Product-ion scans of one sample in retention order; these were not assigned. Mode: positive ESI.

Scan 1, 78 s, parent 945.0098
211.0904|21.3;224.0865|17.5;239.0884|30.1;253.0968|19.7;266.8571|19.1;282.1496|21.3;328.1147|18.0;339.1060|19.7;339.6620|19.1;392.0850|24.6;399.0378|24.1;451.0727|17.5;454.9539|26.8;464.0846|22.4;590.0829|22.4;591.0107|18.6;614.9759|20.8;625.0422|18.6;655.0649|17.5;655.1158|17.5;669.1206|23.5;688.0537|23.0;701.9091|23.5;714.0522|21.3;726.0638|23.0;790.9091|17.5;932.3104|16.9;944.9961|100.0

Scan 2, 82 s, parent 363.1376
71.9879|62.5;105.0674|40.9;124.0360|80.7;153.0553|45.5;155.0743|46.6;157.0816|44.3;181.0430|42.0;181.0831|46.6;199.0629|42.0;200.1023|48.9;201.0486|51.1;203.0810|43.2;205.0752|80.7;210.0746|50.0;213.0944|60.2;216.0042|45.5;222.0045|47.7;229.0461|44.3;234.1483|42.0;238.1115|45.5;241.0973|45.5;243.0990|51.1;245.0813|100.0;267.9887|46.6;303.1110|50.0;315.0661|54.5;333.2169|46.6;359.7972|50.0

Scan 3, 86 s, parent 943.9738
242.1300|45.8;281.1420|60.3;327.0461|49.4;353.1299|39.8;364.0271|54.2;396.0012|48.2;396.0526|42.2;459.0865|57.8;489.5458|45.8;501.1558|100.0;576.0959|39.8;613.0154|41.0;620.0515|54.2;636.1185|62.7;636.4948|50.6;654.9790|50.6;698.0744|60.3;703.0746|59.0;703.9766|61.4;708.6061|45.8;760.7628|54.2;764.8160|47.0;767.0229|39.8;818.8918|42.2;824.0385|39.8;828.2452|39.8;869.1071|50.6;910.2567|45.8

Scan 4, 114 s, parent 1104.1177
165.0971|7.5;165.2096|11.5;181.0834|23.9;182.0822|10.8;183.0993|100.0;184.1037|7.7;185.1174|8.7;211.0934|7.5;225.1118|11.0;380.9434|7.5;428.2009|7.7;430.1618|8.9;614.1481|10.3;633.9485|8.9;649.5193|10.3;656.9855|11.0;718.9712|8.2;735.0240|8.0;774.4258|9.4;791.4521|10.5;823.7814|8.4;830.5014|10.1;866.4699|8.7;879.0367|8.4;943.9794|8.7;944.0010|8.4;968.8383|10.1;980.6282|11.0

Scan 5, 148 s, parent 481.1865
69.8976|16.8;137.0596|14.3;141.1598|14.8;165.8848|16.2;170.0677|14.3;194.0579|14.6;197.0813|46.4;209.0802|20.3;223.0915|28.6;225.0697|19.0;225.1179|30.5;239.0698|16.8;251.1232|28.9;252.1295|15.1;261.0706|14.8;267.1200|20.6;277.0652|18.1;279.1138|21.7;281.0971|17.9;281.1387|45.9;283.1502|100.0;284.0867|15.4;284.1588|30.8;285.1564|23.1;287.1550|16.8;315.1262|19.8;359.0619|15.4;369.1207|23.4

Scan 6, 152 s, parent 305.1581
53.9826|13.8;94.0454|25.8;103.0591|23.4;105.9478|12.2;107.0498|12.5;121.9958|12.5;122.0375|100.0;123.0440|55.0;134.9452|14.6;137.0589|94.4;138.0640|20.2;141.0842|12.2;152.0615|20.2;153.0711|19.7;155.0818|13.0;170.0730|13.8;178.0852|16.2;180.1505|13.8;181.0614|38.8;182.0725|12.5;185.0517|16.5;198.0569|13.3;209.0656|13.8;213.0933|12.8;228.0691|13.0;241.0572|15.7;267.0423|12.5;305.1579|18.6

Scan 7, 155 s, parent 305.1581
53.9198|8.6;77.9969|8.1;94.0409|26.9;95.0453|11.0;106.0318|8.1;111.0471|8.4;122.0371|70.3;123.0392|18.3;137.0610|100.0;138.0629|15.6;140.0140|7.0;151.0154|10.1;152.0603|22.8;153.0667|17.9;157.9303|7.8;165.0699|10.1;169.0630|12.8;181.0611|13.1;182.0693|14.1;185.0482|8.9;197.0648|10.2;213.0878|7.3;213.1294|7.6;214.9623|7.8;225.0521|7.2;241.0780|9.6;258.0849|7.2;305.1563|54.2

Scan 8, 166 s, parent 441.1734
61.9352|12.6;115.0579|14.4;124.0869|12.8;139.9622|16.2;143.1086|15.4;159.0768|19.9;163.1430|13.1;175.1018|13.1;181.0618|17.8;183.1321|15.7;184.0734|14.4;185.0431|13.6;189.0906|12.8;189.9859|12.6;192.0766|13.9;235.0377|13.6;241.1406|25.4;243.0961|12.8;251.1245|37.4;252.1264|13.6;254.1450|14.7;259.0811|20.4;260.0917|16.0;281.9926|13.4;294.1422|14.9;385.0995|13.6;438.2311|16.2;441.1698|100.0

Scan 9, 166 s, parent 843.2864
110.0769|9.6;184.0360|10.7;201.0881|9.8;235.0682|9.6;236.8123|12.9;237.1368|11.6;269.1424|10.7;275.0796|10.1;279.0649|10.5;291.1554|9.6;300.9786|10.9;325.0656|10.1;347.1239|10.5;350.1277|12.3;365.1209|100.0;366.1239|11.2;372.8976|10.1;411.1244|10.9;415.1380|11.6;426.1537|13.1;461.1253|9.8;491.1790|11.2;501.0383|12.5;501.1537|80.5;502.1527|25.2;507.1416|11.6;529.1895|11.8;799.8204|10.3

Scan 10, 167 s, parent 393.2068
53.0327|18.3;95.0471|13.6;96.9252|13.6;121.0444|15.2;127.0393|15.0;145.0610|12.5;151.0391|21.9;161.0584|15.8;163.0464|13.9;169.0500|13.0;177.9949|13.0;179.0071|13.0;181.0563|14.4;189.9884|14.4;195.0431|12.5;205.0544|13.6;208.1306|14.4;209.0805|15.8;214.1057|14.4;216.0882|15.8;226.0792|15.2;230.0764|12.7;271.1359|12.7;277.1082|15.0;290.2872|16.6;295.1387|13.9;348.0950|14.4;393.2103|100.0

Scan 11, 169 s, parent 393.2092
100.9063|9.6;106.8996|10.5;121.0685|8.2;123.0788|8.7;134.1009|7.9;139.0414|8.2;141.0818|10.3;146.9352|8.2;147.1161|10.8;149.0204|11.0;151.0331|17.3;179.0763|8.6;181.0483|12.0;185.0868|8.6;187.0153|8.9;193.0127|9.3;199.0768|8.1;203.0696|15.1;215.9603|7.9;216.0824|7.9;219.1032|8.6;220.1122|9.1;221.0366|8.9;223.0486|8.7;258.0399|8.1;262.0901|8.9;300.1269|7.9;393.2074|100.0

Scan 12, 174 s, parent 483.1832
107.0492|14.0;122.0397|3.8;131.0489|3.4;136.1142|4.0;137.0617|8.6;153.0537|7.8;178.0787|3.5;192.0443|3.8;202.0083|3.8;228.0791|3.4;241.1003|3.8;247.0120|3.9;254.1290|4.1;265.0800|6.6;267.1615|5.5;281.1420|5.3;283.1552|8.7;283.2025|3.8;293.1028|3.4;297.1163|5.0;297.1647|8.5;299.1288|5.8;336.1003|4.7;351.1453|4.0;416.7235|3.4;417.1417|3.7;481.2581|9.2;483.1842|100.0

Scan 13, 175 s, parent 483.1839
107.0503|7.4;108.0514|4.8;137.0588|7.0;153.0527|5.1;157.0641|3.3;158.9965|3.2;173.0657|4.2;193.0662|4.4;216.0918|3.6;222.0677|3.8;229.0550|3.8;239.1170|4.6;253.1355|4.2;267.0974|3.2;267.1584|4.8;281.1356|6.7;282.1447|3.2;283.1468|7.8;295.1173|3.1;295.1504|7.6;297.1129|5.1;297.1660|3.6;335.0942|6.6;351.1434|6.6;367.0944|4.6;413.2559|3.2;481.2560|14.1;483.1840|100.0

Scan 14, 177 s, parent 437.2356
48.0465|7.0;96.9312|7.3;105.0715|7.5;105.9887|6.7;107.0502|8.2;123.0445|7.6;123.0811|7.0;137.0275|7.6;150.0320|7.0;155.0743|9.0;159.0844|9.8;167.0729|7.5;175.0412|7.0;181.0537|6.9;183.0634|8.2;185.0896|7.0;207.0954|8.2;213.1205|7.3;223.0992|12.2;237.1140|7.2;251.1240|14.9;256.1270|7.6;273.1897|12.2;303.1629|8.3;332.1173|6.9;367.0873|7.5;435.2576|7.2;437.2331|100.0

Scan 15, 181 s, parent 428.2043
64.9813|11.4;75.8845|13.4;122.0354|9.8;124.8412|10.8;124.9998|28.5;134.0672|10.2;141.0724|11.4;149.0229|10.4;151.0801|11.8;153.9077|10.0;154.1187|11.6;158.1001|11.0;166.0604|15.4;184.0733|100.0;185.0714|10.8;185.0912|12.4;195.0932|9.8;217.0049|9.8;225.1145|10.0;233.1248|10.0;241.0949|10.0;243.1364|11.2;243.2015|11.2;245.1436|16.8;267.1609|14.6;410.2025|11.2;425.2116|14.2;428.2000|22.4

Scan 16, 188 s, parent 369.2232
53.9475|10.1;108.0974|10.5;123.0788|9.8;146.9713|10.0;147.0823|10.7;154.0729|10.5;161.0870|10.0;163.1149|10.0;179.0656|11.4;185.0840|9.4;193.0403|10.5;196.0970|10.3;197.0943|11.1;199.0672|9.6;203.0667|9.6;206.0673|10.9;212.9955|10.9;215.0757|9.2;218.0635|10.9;241.0199|9.2;261.0898|9.4;349.1928|16.3;351.2163|21.2;352.2133|11.6;353.2188|16.5;367.1717|22.5;367.2084|19.9;369.2244|100.0

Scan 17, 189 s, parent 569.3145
73.9891|5.0;115.0215|3.4;126.0550|3.7;139.0414|3.5;167.0685|5.4;203.0723|3.4;205.0473|8.4;206.0459|3.7;221.1134|4.5;233.0813|3.4;251.1609|3.5;254.2304|3.4;266.1500|3.8;267.1135|6.4;267.1558|3.7;283.1487|5.9;307.1486|6.1;308.1237|3.4;321.1357|3.4;323.1529|10.6;325.1660|4.5;327.1839|4.8;327.2115|4.0;339.1151|3.7;377.1483|3.4;410.2214|3.9;567.3033|3.9;569.3123|100.0

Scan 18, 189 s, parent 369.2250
91.0498|7.8;95.0471|8.8;98.0365|8.4;107.0003|7.9;119.0833|8.6;121.0334|9.4;139.0381|8.9;144.0664|8.6;149.0981|8.1;161.0592|8.6;161.1274|7.8;172.0703|7.8;181.0482|12.2;184.0089|7.8;188.9893|9.3;209.0611|9.4;220.1003|8.6;249.0162|9.6;261.8197|7.9;273.0942|9.3;276.9890|7.8;325.1171|7.8;349.1978|10.3;351.2126|18.4;365.1845|7.8;367.1666|15.4;367.2090|47.5;369.2237|100.0

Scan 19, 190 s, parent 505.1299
106.0439|17.5;121.0290|14.2;137.0973|14.2;149.0616|15.6;151.0323|21.2;161.0617|15.9;164.1146|28.8;177.0860|25.8;177.1575|25.5;178.1712|14.5;181.0473|21.5;183.0848|16.4;207.0968|19.6;213.1808|14.8;228.0659|21.8;233.0889|19.4;251.1208|34.9;261.1105|20.4;265.1401|46.8;267.1622|22.9;279.1291|21.8;281.1385|15.9;289.1364|14.5;299.0770|14.5;299.1493|15.1;307.1505|20.4;392.2106|16.1;505.1274|100.0

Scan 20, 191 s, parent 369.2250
69.0605|12.7;93.1260|14.7;105.0675|16.1;107.0487|13.4;129.0710|24.8;132.0502|14.5;136.0508|45.5;137.0975|13.8;148.0503|55.6;149.0551|21.7;153.0897|12.5;159.0834|14.1;162.0704|18.3;162.0881|12.7;165.0637|14.3;175.0807|12.7;181.0617|23.0;197.1707|13.4;204.0399|14.3;204.0655|13.4;218.1308|87.3;219.1328|29.7;235.9409|13.2;236.1396|56.5;351.2119|27.0;367.2094|87.7;367.2740|14.3;369.2256|100.0

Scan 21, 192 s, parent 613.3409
139.0578|4.2;158.1115|4.8;179.0391|4.6;181.0488|6.5;185.1219|5.1;193.0818|3.9;201.1302|4.1;221.0573|4.0;251.1301|4.1;267.1559|6.0;268.1574|6.1;278.1045|3.9;287.0852|4.3;297.1646|5.4;309.1698|5.8;313.0704|5.2;337.1741|5.6;351.1883|6.7;353.1962|12.3;355.1866|5.6;366.1961|6.5;367.2078|9.3;368.1757|4.0;369.2195|13.6;370.2284|6.0;490.1523|4.0;611.2676|5.6;613.3389|100.0

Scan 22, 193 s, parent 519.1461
137.0228|10.3;147.0403|13.5;149.0690|11.9;151.0372|14.5;187.0724|10.1;189.0878|10.5;191.0712|11.5;192.0222|10.1;205.0490|10.9;214.0621|13.7;225.9895|11.3;249.1471|10.5;263.1343|10.7;265.1522|11.5;266.0584|10.7;267.1564|100.0;276.0764|10.5;277.1028|13.9;277.1343|21.0;279.1110|16.3;279.1589|15.9;297.1202|10.3;307.1642|14.3;309.1614|10.3;365.0770|12.3;371.1292|10.5;517.3036|13.3;519.1525|39.3

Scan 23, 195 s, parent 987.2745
69.9226|6.7;76.0353|6.7;123.0436|9.0;137.0620|7.8;145.1031|7.1;147.0438|6.8;151.0414|10.4;153.0516|6.7;167.0472|6.7;171.0911|6.8;181.0501|12.7;205.1265|6.8;207.1021|10.1;219.0991|9.9;273.1306|7.1;354.1541|7.1;401.2415|6.9;419.1060|7.2;429.1352|7.2;467.2198|7.1;475.1262|16.5;476.1201|7.3;495.1782|11.5;505.1303|100.0;506.1335|28.3;510.4160|6.9;599.2158|9.9;619.2219|9.1

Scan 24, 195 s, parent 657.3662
107.0477|6.6;131.0567|5.9;133.0599|6.4;137.0595|5.3;151.0385|11.4;161.0584|8.3;163.0728|5.8;169.0502|7.4;181.0507|18.6;191.0701|5.3;212.1202|5.6;219.1031|6.5;253.1221|5.3;267.1569|8.9;278.0904|8.1;295.1014|7.3;307.1471|7.2;317.1434|10.6;318.1809|5.6;325.2012|6.0;327.1578|10.2;367.2360|7.8;369.2220|5.8;370.2415|5.4;391.2192|6.5;413.2176|6.9;475.1205|5.6;657.3672|100.0

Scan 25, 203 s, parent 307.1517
91.1105|14.4;110.9695|12.4;127.0124|13.1;131.0967|17.5;133.1080|11.3;137.0927|12.9;147.0027|13.1;148.0897|12.1;150.0563|11.3;154.0655|12.1;155.0197|11.9;177.0861|13.4;181.0590|12.6;183.0738|11.6;191.0644|11.9;195.0903|12.4;197.1064|13.1;199.0151|14.2;201.1274|11.3;207.0762|13.1;208.0933|15.0;214.0853|11.3;229.0941|13.1;248.0695|15.0;251.0192|12.4;289.1404|24.0;291.1604|16.2;307.1532|100.0

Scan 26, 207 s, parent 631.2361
107.0538|1.8;143.0831|2.0;151.1080|1.8;161.0591|1.7;179.0703|2.2;181.0477|2.2;209.0778|3.1;210.0865|2.2;241.0878|2.4;253.0332|1.9;258.0858|1.9;272.1502|1.7;282.0878|1.7;283.0939|2.5;289.0681|1.8;291.1117|2.1;305.1566|2.0;307.1523|2.3;318.0777|1.8;335.0914|4.6;337.1529|1.7;345.0972|2.0;351.1801|2.2;403.1364|2.0;488.3268|1.6;499.1935|6.5;500.1956|1.6;631.2362|100.0

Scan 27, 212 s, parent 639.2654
105.0716|18.4;107.0490|100.0;108.0551|16.7;121.0662|13.7;131.0839|12.7;133.0640|75.4;137.0607|14.9;138.0980|12.4;147.1147|12.4;173.0537|19.9;177.0893|12.7;188.0795|15.2;191.0742|13.6;203.1092|12.2;205.0495|14.2;211.0730|44.7;215.0758|14.4;243.1115|12.7;257.0793|12.2;297.1509|37.5;311.1180|13.4;316.1550|15.4;337.1963|16.1;341.1958|13.7;349.1978|14.2;352.1776|15.9;359.2202|23.4;369.1819|13.6

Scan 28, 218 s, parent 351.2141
95.0858|10.7;105.0428|6.6;111.0783|6.1;112.0319|5.9;118.0712|6.5;122.0330|6.5;124.0491|6.9;147.0045|6.9;147.1184|6.6;149.0567|6.3;149.0907|6.3;152.0530|5.9;152.0726|11.6;165.1274|7.2;175.0647|7.4;189.0849|6.5;191.0665|7.4;203.0864|6.6;206.0386|6.7;233.1206|6.1;235.1000|8.1;251.1221|6.6;293.1449|7.3;293.1729|8.1;332.2515|6.3;333.2064|13.7;349.1989|6.5;351.2118|100.0

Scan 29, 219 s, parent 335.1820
105.9824|13.9;107.0784|11.7;115.0598|12.9;116.0624|11.0;122.0418|11.2;130.0740|12.2;135.0767|12.2;143.0918|14.1;151.0395|12.2;157.0574|13.4;167.0699|24.9;168.0534|14.8;174.0611|11.2;175.1305|11.7;197.0951|11.2;211.0789|11.7;215.1103|12.0;216.0303|11.5;221.0749|14.8;222.0931|18.2;254.1291|12.4;275.1221|12.7;277.1477|12.4;277.1808|12.0;291.1414|11.5;317.1703|12.0;333.1658|17.7;335.1843|100.0

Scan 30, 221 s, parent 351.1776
93.0722|33.7;103.0570|33.7;105.0669|38.2;107.0858|33.7;116.0624|35.0;117.0694|30.6;119.0551|33.1;120.0792|30.6;132.0569|31.2;151.0392|28.6;155.0444|35.0;161.0591|33.1;162.0803|30.6;179.0922|31.8;199.1172|36.9;205.1291|36.3;206.0643|31.8;207.0818|31.2;211.0862|32.5;221.0956|31.2;224.1189|32.5;235.0936|61.8;243.0834|30.6;247.1275|33.1;332.1465|30.6;333.2002|91.1;349.1991|83.4;351.1809|100.0

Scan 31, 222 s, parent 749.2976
120.0894|13.2;121.0624|11.9;133.0643|10.3;133.1049|10.1;135.0402|9.7;135.0808|12.3;151.0711|10.1;159.0805|13.4;161.0958|14.7;163.1125|12.8;167.0671|16.5;179.1034|10.6;181.0484|21.9;183.1165|12.3;189.0503|11.3;193.0880|13.3;201.1302|10.8;251.1294|9.7;266.0529|10.4;351.2110|10.3;352.2242|9.8;365.1948|12.8;367.2106|17.0;384.2335|10.2;391.2032|10.4;401.2164|10.2;421.1786|10.1;749.2983|100.0

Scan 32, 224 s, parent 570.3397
124.9997|23.7;136.0788|7.1;153.0541|7.2;161.0589|9.3;165.0916|11.0;167.0675|7.7;179.0749|6.9;181.0450|9.2;184.0736|100.0;189.0892|7.9;201.1181|7.8;202.1231|9.7;207.0320|7.4;207.1047|8.0;209.1174|8.1;225.0873|14.4;225.1172|6.9;233.1071|8.2;240.0791|7.2;267.1018|8.8;305.1389|12.2;306.1431|9.8;323.1508|11.1;412.2002|12.3;435.2736|8.4;534.3167|9.1;567.3194|15.3;570.3370|12.5

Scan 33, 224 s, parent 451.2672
124.9958|11.4;134.0985|8.4;135.0859|7.7;137.0639|9.9;147.0397|7.8;151.0358|9.9;151.0770|8.4;163.0725|11.6;184.0696|9.2;207.0936|7.7;209.1242|8.7;267.1568|9.1;272.8049|8.3;276.9226|7.7;279.1010|10.2;331.1939|11.2;335.1378|9.9;335.1797|10.8;351.1772|11.2;375.2045|11.0;378.2266|8.7;432.0973|8.9;433.1479|8.1;433.2533|15.8;434.2519|11.5;435.2707|20.3;449.2474|13.3;451.2654|100.0

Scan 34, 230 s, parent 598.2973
107.0510|13.0;125.0001|13.1;125.0924|8.1;131.0824|6.6;132.8282|5.9;137.0533|5.7;147.0472|8.7;147.0774|7.6;167.0691|24.4;173.0581|10.8;175.0747|7.0;179.0677|6.7;181.0493|6.6;181.0862|9.0;183.1494|6.9;184.0724|100.0;185.0784|13.0;191.0760|11.0;199.0706|6.3;211.0990|6.4;225.0909|7.0;313.1130|5.6;349.1783|10.5;350.1744|8.5;353.1901|6.5;595.3380|12.8;596.2108|6.3;596.3521|10.0

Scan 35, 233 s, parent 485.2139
91.0573|16.5;105.0693|19.7;107.0529|21.3;107.0846|42.5;119.0826|20.5;126.0371|16.8;137.0563|27.8;141.0793|16.5;143.0014|17.6;149.0926|14.4;163.1251|14.7;163.1479|25.2;175.1107|20.2;175.1437|15.0;185.1002|15.0;189.1296|15.0;201.1781|14.2;215.1456|14.2;220.1416|16.5;241.0538|18.9;254.0433|17.1;255.1252|15.5;295.1181|16.0;383.2866|14.7;466.2885|14.4;483.2626|24.7;483.2886|17.3;485.2140|100.0

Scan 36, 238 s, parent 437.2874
98.9720|3.8;107.0518|4.0;110.8773|3.8;117.0716|7.3;142.0827|3.6;151.0854|6.6;152.0482|3.7;152.1169|3.7;163.0287|4.1;167.0728|5.5;179.0258|3.5;235.0890|5.3;249.0801|3.6;273.0516|3.7;290.0942|3.9;292.0246|3.9;295.0978|4.2;361.2092|3.6;363.1582|3.6;377.2215|7.3;406.4763|3.7;417.2216|6.3;417.2560|3.6;419.2800|11.5;425.5092|4.4;435.2366|18.0;435.2676|23.8;437.2850|100.0

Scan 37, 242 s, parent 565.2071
108.0520|27.2;119.0455|37.4;137.0593|53.2;149.0606|25.5;153.0561|26.3;162.0658|29.2;167.0720|87.8;176.1031|30.6;177.0597|45.6;181.0499|32.3;191.0709|27.8;245.0784|31.4;252.0751|24.4;252.1660|24.1;264.0783|38.8;265.0873|29.7;279.1161|31.7;293.0768|32.9;295.0936|42.2;323.0911|100.0;324.0966|39.9;333.1656|31.2;335.1812|64.3;355.1133|56.3;356.1213|26.1;476.1873|24.4;479.2484|30.0;563.3419|69.9

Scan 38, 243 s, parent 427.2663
109.1047|11.4;125.0949|8.7;137.0672|8.8;139.0462|12.3;142.0686|8.8;151.0723|9.4;155.0892|10.5;157.0842|9.4;161.1023|13.5;165.0602|10.3;167.0721|11.6;169.0295|8.8;175.9765|9.2;181.0538|9.0;181.0832|9.0;190.0740|8.7;195.0822|8.8;211.1453|9.2;239.0884|9.2;251.1601|14.8;255.7644|9.2;295.0980|9.4;309.1128|9.7;319.1962|11.4;337.1927|9.6;351.2168|17.5;425.2157|47.1;427.2679|100.0

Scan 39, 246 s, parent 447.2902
64.0008|9.9;132.0558|10.3;150.1027|10.4;151.0772|14.4;157.1066|9.6;166.1017|11.1;167.0697|20.0;172.1018|10.3;177.0836|9.9;189.0652|9.9;199.1387|9.9;202.0820|13.2;207.0564|9.9;208.0906|9.9;239.9902|9.6;249.1075|23.0;251.1301|16.0;261.1059|12.2;265.0799|12.0;267.1691|10.3;277.2012|10.3;335.1826|33.4;366.1013|9.7;377.1901|23.3;393.2228|24.2;432.2402|9.7;433.2558|12.3;447.2897|100.0

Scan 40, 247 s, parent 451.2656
119.0865|10.9;157.0992|7.2;159.1220|7.4;211.0904|7.7;217.1192|6.9;223.0883|11.5;235.2451|7.4;251.1256|10.6;253.1474|9.5;267.1603|8.5;291.1284|6.7;305.1797|7.1;306.2002|7.1;307.1369|7.7;309.1666|11.9;335.1806|100.0;336.0215|6.8;336.1843|14.1;336.8970|8.0;349.1979|11.9;350.1924|12.1;351.2163|8.0;377.1890|16.3;393.2204|14.0;433.2585|17.6;448.2944|11.3;449.2517|36.0;451.2656|83.1

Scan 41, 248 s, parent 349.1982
93.9723|7.3;95.0316|6.5;95.0859|6.6;98.0720|7.5;105.0697|7.1;124.9234|8.6;125.0701|7.6;125.0968|11.5;133.1149|8.0;135.0824|9.9;142.0803|6.4;145.1114|6.9;146.0519|6.4;151.0739|7.2;163.1131|6.9;170.1118|9.0;171.0494|6.9;177.0887|6.5;190.1228|8.3;191.1123|8.6;218.1517|6.2;260.0659|6.8;272.7757|6.6;275.1983|6.9;277.1381|6.5;289.8741|8.6;347.1776|6.2;349.1992|100.0

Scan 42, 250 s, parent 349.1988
105.0714|8.6;121.0663|7.8;130.0764|19.7;144.0975|9.3;145.1258|8.5;147.0376|9.0;150.1075|8.6;151.0414|9.8;161.0542|9.1;164.0790|8.1;171.1248|9.3;173.1416|9.5;175.1163|7.8;179.1003|9.5;179.1376|9.3;188.0283|9.6;198.1184|8.3;205.1236|16.6;214.0504|8.0;219.0338|9.0;230.0523|9.1;247.0808|7.6;261.8231|9.9;277.1778|8.1;282.7643|7.8;301.0958|9.1;333.1994|8.0;349.1984|100.0

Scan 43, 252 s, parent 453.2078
124.0758|14.7;149.1248|16.4;155.0446|14.5;157.0941|15.0;165.0903|18.1;208.1106|15.0;209.0828|19.8;212.1259|17.6;224.1012|15.6;227.0745|16.1;245.1402|15.3;251.1245|42.8;261.1117|20.7;265.1060|15.3;266.1054|17.0;279.1080|16.7;291.1582|26.1;299.1873|16.1;309.1723|19.8;335.1809|58.3;349.2010|21.8;351.1834|21.3;377.2029|17.6;393.2115|15.3;433.2521|27.2;450.2071|14.7;451.2674|100.0;453.2072|63.7

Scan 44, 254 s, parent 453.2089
53.9650|12.6;117.0723|10.9;124.9367|10.7;133.1011|12.4;140.0538|13.1;143.0776|18.4;143.1038|10.9;147.0775|11.3;147.9820|11.1;151.0592|10.7;157.1115|12.4;179.0710|12.2;183.0848|10.9;192.1380|11.1;203.1461|11.6;221.1264|10.9;251.1234|15.2;261.1161|22.5;281.0494|10.9;335.1817|21.0;361.2432|11.1;417.2473|11.6;433.2481|11.8;435.2757|14.8;450.2538|12.2;451.2692|64.9;451.3315|12.2;453.2108|100.0

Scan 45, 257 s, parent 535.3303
123.0471|47.5;125.0023|34.2;137.0589|51.0;145.0277|52.0;163.0753|65.4;163.1083|41.1;176.0836|36.6;177.0556|84.7;196.1418|47.5;261.0996|36.2;267.1544|42.6;276.0965|38.1;293.1711|44.1;309.1631|47.0;319.1039|34.7;319.1902|37.1;321.1371|41.6;337.0993|40.1;341.2104|43.1;379.2091|36.6;383.0965|49.0;419.2795|39.1;420.2481|37.6;421.2531|57.9;516.3094|40.6;517.3095|50.0;519.3320|82.2;533.3087|100.0

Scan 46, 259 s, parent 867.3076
125.0733|17.9;131.0870|19.5;137.0904|19.0;149.0545|30.4;151.0764|20.2;159.1182|19.0;167.0691|36.4;168.0691|17.6;175.0715|23.0;177.0918|17.4;179.0756|19.5;181.0484|100.0;182.0561|16.7;185.0989|20.7;205.0517|21.1;207.0655|29.0;219.1430|22.5;305.0807|17.4;327.1248|20.2;349.2060|19.7;357.1337|24.6;385.1308|17.4;395.2187|20.0;397.1272|17.6;398.1127|19.3;451.2860|32.3;641.2195|32.3;642.2136|20.0

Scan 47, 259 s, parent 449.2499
56.0817|24.9;115.0579|26.7;131.0836|29.5;149.0927|26.7;151.1155|39.2;157.0443|24.9;160.8374|24.9;193.1206|41.9;227.1313|36.9;231.1304|25.3;241.0387|24.9;245.1412|28.6;249.1181|32.3;261.1093|26.7;267.1138|32.7;267.1552|51.2;319.1839|25.3;333.1688|27.2;347.1769|31.3;351.2192|25.8;391.2073|27.7;393.2237|27.7;407.2954|88.9;419.2428|90.3;433.2502|64.5;433.2916|35.0;447.2648|79.2;449.2454|100.0

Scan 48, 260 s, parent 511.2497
117.0824|13.6;123.0810|21.5;137.0590|12.5;149.0925|22.4;152.0582|12.5;155.1040|12.0;163.1176|21.5;164.1147|11.8;164.9845|12.0;167.0689|16.8;184.0683|13.6;187.0786|17.2;193.1261|12.0;211.1423|13.6;218.9867|12.2;234.0661|12.0;241.9348|14.5;250.0498|12.0;251.0589|12.2;265.1381|18.1;267.1193|14.5;277.1324|12.2;333.1986|12.2;430.3015|12.0;509.2461|27.4;509.2884|22.9;509.2950|18.4;511.2505|100.0

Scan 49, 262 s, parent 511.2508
63.9323|14.8;102.0682|15.0;104.0953|17.6;105.0735|17.8;107.0824|15.0;121.1035|25.3;131.0842|15.3;135.0861|18.4;139.1235|16.7;143.0858|19.2;149.0926|15.6;152.0531|15.3;153.0134|16.7;161.0669|17.6;167.0805|15.9;193.1199|15.9;217.1631|15.9;223.1110|14.8;237.0173|16.1;261.1067|20.3;267.1209|35.4;295.1329|16.4;323.1481|42.9;324.0891|15.3;437.3011|21.4;509.2422|19.8;509.3104|18.9;511.2489|100.0

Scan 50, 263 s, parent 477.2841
133.0255|13.9;135.0785|22.9;141.0842|16.0;167.0831|13.7;169.1251|13.7;181.0564|13.9;181.1367|14.7;191.1119|13.7;199.1499|14.4;211.0962|13.7;221.1166|15.7;233.0823|16.0;242.1947|14.4;247.0684|16.2;261.1222|18.3;267.1583|18.8;276.0964|13.9;287.1013|22.2;361.1905|17.0;373.1894|15.0;401.1703|16.2;419.2469|22.2;457.2582|39.7;459.2647|32.2;460.2749|20.9;460.3138|15.5;475.2657|100.0;477.2814|84.0

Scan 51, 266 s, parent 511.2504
123.0788|7.4;131.0852|7.2;145.0969|7.0;155.1039|7.3;157.1064|7.2;163.1048|7.3;175.1279|7.4;184.0655|8.7;185.0840|9.1;191.1001|13.3;193.1232|10.1;248.1290|7.9;251.0664|9.8;252.1593|8.8;267.1204|21.2;268.1208|7.3;289.2209|9.0;290.0534|8.2;293.1659|10.1;323.1486|8.6;479.3033|8.3;491.2887|8.2;493.3106|8.4;508.3011|21.5;509.2332|10.1;509.2679|9.0;509.3055|23.3;511.2515|100.0

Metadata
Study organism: Homo sapiens
MS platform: maXis
Preparation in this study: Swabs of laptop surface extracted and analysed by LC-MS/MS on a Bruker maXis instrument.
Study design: Swab samples were collected from a laptop surface and analysed by LC-MS/MS to profile surface chemistry.
Material: laptop surface swab
Setting: laptop surface
Title: laptop v3
Keywords: Laptop
